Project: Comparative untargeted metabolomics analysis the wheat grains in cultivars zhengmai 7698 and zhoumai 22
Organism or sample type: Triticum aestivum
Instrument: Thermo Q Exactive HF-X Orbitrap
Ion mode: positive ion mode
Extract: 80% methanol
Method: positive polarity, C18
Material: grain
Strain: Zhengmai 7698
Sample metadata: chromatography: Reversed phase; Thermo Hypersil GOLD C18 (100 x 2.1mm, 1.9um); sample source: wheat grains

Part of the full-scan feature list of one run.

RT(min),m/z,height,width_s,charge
0.12,143.0339,5.1e6,16,-
0.14,127.0390,5.8e6,16,-
0.18,113.0236,3.5e6,1,-
0.22,113.0236,3.5e6,7,-
0.35,107.0495,3.7e6,10,-
0.35,117.0912,3.5e6,12,-
0.51,136.0619,5.7e6,2,-
0.51,248.9008,2.3e7,1,-
0.51,295.9281,2.3e7,1,-
0.51,123.0443,2.2e7,5,1
0.51,191.9723,1.8e7,1,-
0.51,118.9642,1.8e7,1,-
0.51,281.9123,1.8e7,1,-
0.51,143.0018,1.7e7,3,-
0.51,182.9956,1.5e7,1,-
0.51,191.1182,1.5e7,8,1
0.51,164.9780,1.5e7,1,-
0.51,197.0112,1.3e7,1,-
0.51,336.9313,1.3e7,1,-
0.51,182.0239,1.2e7,1,-
0.51,154.9558,1.1e7,1,-
0.51,113.0237,1.1e7,28,-
0.51,260.9213,1.0e7,1,-
0.51,207.1132,9.0e6,6,1
0.51,261.9193,7.3e6,1,-
0.51,177.9929,6.9e6,1,-
0.51,165.0207,6.7e6,1,-
0.51,322.9158,6.3e6,1,-
0.51,168.0081,5.3e6,2,-
0.51,107.0496,5.2e6,42,-
0.51,322.9522,5.1e6,1,-
0.51,161.9981,4.5e6,1,-
0.51,280.9957,4.3e6,1,-
0.51,156.9529,4.1e6,1,-
0.51,308.9354,4.0e6,1,-
0.51,159.0504,3.8e6,4,-
0.51,179.0366,3.7e6,1,-
0.51,122.9296,3.6e6,1,-
0.52,143.0341,2.5e7,9,-
0.52,280.9268,2.0e7,1,-
